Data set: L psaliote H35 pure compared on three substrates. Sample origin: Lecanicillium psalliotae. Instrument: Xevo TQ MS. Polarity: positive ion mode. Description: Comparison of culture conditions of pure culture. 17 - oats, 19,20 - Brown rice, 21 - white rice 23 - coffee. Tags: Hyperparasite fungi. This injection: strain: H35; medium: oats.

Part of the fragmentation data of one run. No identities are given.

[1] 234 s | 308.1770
mass_to_charge <- c(251.1083, 262.2170, 265.0983, 269.0980, 279.1014, 290.2114, 291.2128, 293.0892)
I <- c(6, 4, 4, 7, 11, 100, 18, 7)

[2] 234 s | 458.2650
mass_to_charge <- c(161.0825, 198.1519, 216.1201, 217.1290, 244.1536, 245.1497, 263.0705, 270.0993, 278.1013, 413.1647, 417.0670, 429.2803, 440.1628, 443.2487)
I <- c(16, 22, 100, 18, 32, 17, 18, 26, 23, 23, 35, 18, 21, 16)

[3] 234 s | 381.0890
mass_to_charge <- c(177.0524, 184.0734, 298.0635, 324.0439, 326.0638, 335.1820, 342.0514, 349.2316, 356.2723, 363.1833, 364.2457, 366.2021, 366.2608, 367.0561)
I <- c(33, 82, 46, 100, 47, 23, 31, 22, 21, 29, 26, 39, 21, 22)

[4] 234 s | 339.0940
mass_to_charge <- c(130.0664, 145.0307, 165.0535, 177.0568, 225.0508, 297.1054, 298.0630, 299.0643, 301.1062, 307.0995, 309.1146, 325.0631, 325.1050, 339.0900)
I <- c(60, 27, 27, 67, 23, 18, 100, 30, 18, 17, 16, 18, 23, 43)

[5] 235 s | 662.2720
mass_to_charge <- c(147.0474, 151.0776, 177.0537, 226.0724, 228.0911, 342.0600, 371.1698, 381.1063, 426.0936, 440.1226, 503.0576, 516.1154, 516.1335, 517.1409)
I <- c(41, 37, 51, 47, 30, 31, 41, 29, 28, 30, 30, 41, 100, 54)

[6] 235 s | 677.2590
mass_to_charge <- c(83.0521, 85.0297, 111.0451, 285.0757, 286.0796, 294.0448, 297.0742, 327.0850, 411.1028, 447.1266, 448.1278, 484.0703, 550.1399, 557.1661)
I <- c(20, 26, 94, 100, 27, 17, 24, 27, 39, 57, 19, 28, 17, 43)

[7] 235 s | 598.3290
mass_to_charge <- c(119.0526, 147.0475, 177.0544, 184.0739, 210.1477, 216.1136, 216.1253, 217.1274, 316.0742, 371.1566, 506.1747, 534.1793, 567.1549, 571.2771)
I <- c(11, 7, 12, 100, 8, 21, 32, 7, 10, 12, 7, 13, 7, 6)

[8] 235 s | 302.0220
mass_to_charge <- c(119.9618, 125.0654, 212.1116, 213.0594, 214.0841, 230.1345, 241.0917, 255.1088, 259.0437, 261.0291, 261.0665, 263.1292, 264.0135, 288.1945)
I <- c(57, 39, 41, 28, 30, 26, 26, 50, 60, 34, 30, 24, 44, 100)

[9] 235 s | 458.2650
mass_to_charge <- c(124.1121, 135.0495, 147.0476, 177.0588, 244.1583, 276.0449, 305.0866, 309.0052, 328.0663, 350.0336, 351.1813, 440.1389, 441.2687, 443.2809)
I <- c(90, 99, 66, 48, 64, 50, 46, 57, 49, 57, 52, 86, 54, 100)

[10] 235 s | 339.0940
mass_to_charge <- c(151.0380, 177.0514, 189.0556, 254.0923, 278.1173, 297.0364, 298.0644, 299.0675, 313.1017, 316.0676, 322.2162, 323.0964, 324.2137, 325.0711)
I <- c(39, 15, 20, 13, 11, 11, 100, 26, 11, 14, 13, 29, 11, 11)

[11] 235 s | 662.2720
mass_to_charge <- c(145.1056, 147.0454, 177.0560, 254.1586, 282.0839, 296.1778, 317.0736, 371.0580, 393.2029, 424.0941, 473.2646, 483.1144, 546.1328, 589.5228)
I <- c(44, 80, 57, 54, 40, 58, 48, 29, 51, 100, 54, 31, 57, 69)

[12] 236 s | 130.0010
mass_to_charge <- c(72.9382, 78.0480, 89.0341, 103.0535, 115.0583, 116.0670, 118.0411, 127.0535, 128.0567, 128.0648)
I <- c(19, 18, 18, 35, 48, 33, 30, 88, 26, 100)

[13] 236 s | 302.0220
mass_to_charge <- c(172.8868, 177.0535, 179.1089, 204.0031, 213.0963, 227.0665, 255.1107, 256.1186, 258.0486, 260.0429, 265.0488, 274.0685, 283.1031, 288.1942)
I <- c(35, 31, 25, 26, 40, 40, 100, 35, 24, 25, 24, 30, 27, 35)

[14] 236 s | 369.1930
mass_to_charge <- c(147.0885, 181.0490, 227.0854, 245.0446, 323.0952, 326.0588, 327.0693, 329.0535, 333.1633, 335.1753, 351.0909, 352.0323, 353.1195, 353.1919)
I <- c(34, 73, 49, 45, 36, 73, 70, 39, 44, 60, 100, 60, 66, 61)

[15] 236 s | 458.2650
mass_to_charge <- c(119.0509, 142.1188, 152.0552, 163.0419, 216.1209, 335.3002, 351.0763, 351.7103, 367.0415, 375.2198, 377.0258, 428.1744, 443.0944, 443.1170)
I <- c(48, 47, 100, 34, 45, 35, 56, 49, 98, 42, 47, 42, 40, 36)

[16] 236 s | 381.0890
mass_to_charge <- c(145.0298, 170.0009, 177.0527, 254.8591, 254.8746, 298.0746, 323.0911, 326.0558, 337.0720, 340.1130, 340.1392, 341.0987, 342.0533, 363.2146)
I <- c(30, 23, 51, 27, 22, 24, 65, 31, 35, 24, 23, 100, 21, 27)

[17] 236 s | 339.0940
mass_to_charge <- c(123.0433, 145.0301, 151.0387, 177.0550, 189.0553, 279.1200, 281.0789, 297.1269, 298.0631, 298.1312, 300.1140, 313.1088, 323.0940, 325.0801)
I <- c(33, 57, 95, 100, 33, 32, 56, 82, 43, 53, 33, 38, 77, 31)

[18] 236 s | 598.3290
mass_to_charge <- c(110.9751, 123.1207, 184.0746, 196.1359, 202.1015, 237.9434, 298.2023, 301.1521, 323.0913, 328.1681, 344.1087, 456.3243, 467.3028, 580.4664)
I <- c(41, 53, 60, 100, 45, 41, 82, 51, 42, 50, 62, 42, 54, 67)

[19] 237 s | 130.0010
mass_to_charge <- c(88.0161, 91.0544, 103.0547, 105.0658, 105.0749, 113.9628, 115.0554, 116.0628, 117.0550, 117.0626, 127.0550, 128.0527)
I <- c(39, 80, 100, 86, 36, 32, 54, 63, 32, 57, 28, 28)

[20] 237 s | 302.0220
mass_to_charge <- c(102.0937, 148.9974, 153.0172, 173.0947, 174.9935, 218.0301, 243.0956, 245.0738, 260.0907, 262.9533, 263.0503, 265.0645, 285.0400, 286.1844)
I <- c(87, 80, 55, 70, 53, 58, 55, 50, 50, 52, 48, 55, 100, 66)

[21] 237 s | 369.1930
mass_to_charge <- c(137.0640, 177.0552, 245.0419, 285.0138, 286.0135, 291.0678, 309.0790, 323.0901, 327.0809, 335.1897, 350.1612, 351.0852, 351.1764, 353.1076)
I <- c(42, 34, 72, 33, 34, 31, 35, 31, 82, 35, 39, 100, 65, 40)

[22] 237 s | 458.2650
mass_to_charge <- c(72.0781, 137.0603, 152.0589, 343.0711, 351.1017, 362.1903, 364.1157, 370.0169, 391.1586, 417.1534, 428.1516, 441.0619, 442.1332, 443.0940)
I <- c(100, 72, 63, 57, 59, 67, 67, 55, 87, 71, 62, 65, 53, 84)

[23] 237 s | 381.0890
mass_to_charge <- c(145.0305, 177.0542, 184.1693, 189.1369, 249.0781, 324.0478, 337.0733, 341.0900, 341.1067, 343.1392, 345.2712, 362.2811, 363.1662, 367.0930)
I <- c(51, 100, 25, 18, 21, 18, 20, 35, 27, 24, 18, 34, 19, 19)

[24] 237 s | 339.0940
mass_to_charge <- c(145.0290, 151.0377, 177.0566, 219.0334, 279.1124, 297.1196, 298.0634, 299.0908, 300.1185, 307.0910, 322.0698, 323.0984, 325.0675, 339.0944)
I <- c(74, 23, 100, 21, 29, 58, 39, 20, 35, 29, 35, 32, 31, 62)

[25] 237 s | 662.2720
mass_to_charge <- c(99.0450, 109.0299, 117.0333, 127.0387, 128.0412, 145.0276, 145.0409, 177.0547, 178.0620, 250.0544, 321.1010, 339.1045, 381.1137, 382.1144)
I <- c(10, 5, 7, 33, 8, 29, 4, 100, 11, 4, 14, 8, 15, 7)

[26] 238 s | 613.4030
mass_to_charge <- c(102.0921, 138.1269, 180.1383, 184.1695, 283.9781, 284.0828, 312.1813, 313.1881, 430.2015, 481.3222, 481.3459, 482.3319, 578.4536, 596.4678)
I <- c(24, 7, 17, 7, 7, 6, 100, 11, 12, 26, 8, 8, 14, 31)

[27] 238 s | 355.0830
mass_to_charge <- c(137.0622, 201.0548, 235.0731, 263.0704, 264.0717, 267.1060, 277.0844, 295.0952, 322.0833, 323.0893, 324.0878, 327.1263, 337.1075, 337.2502)
I <- c(29, 58, 45, 71, 22, 27, 23, 75, 24, 67, 41, 43, 100, 20)

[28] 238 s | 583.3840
mass_to_charge <- c(170.1559, 179.0712, 216.1242, 322.1357, 369.2350, 428.0755, 468.3694, 468.3898, 508.4047, 530.4371, 548.4277, 548.4545, 566.4492, 567.4570)
I <- c(28, 16, 71, 21, 31, 21, 47, 19, 18, 18, 30, 22, 100, 29)

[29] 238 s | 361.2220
mass_to_charge <- c(102.0923, 279.0774, 281.0383, 298.1983, 302.1989, 303.1272, 306.0775, 319.1082, 321.0888, 321.1420, 321.1654, 322.1375, 338.2312, 339.2483)
I <- c(10, 11, 12, 18, 28, 93, 36, 12, 12, 32, 10, 11, 100, 10)

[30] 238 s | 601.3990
mass_to_charge <- c(102.0911, 123.1207, 128.1116, 189.0518, 278.0674, 279.1721, 316.0528, 399.1510, 471.2964, 483.1448, 557.1442, 558.2356, 572.1117, 583.2888)
I <- c(93, 73, 55, 59, 72, 64, 84, 53, 62, 57, 51, 56, 53, 100)
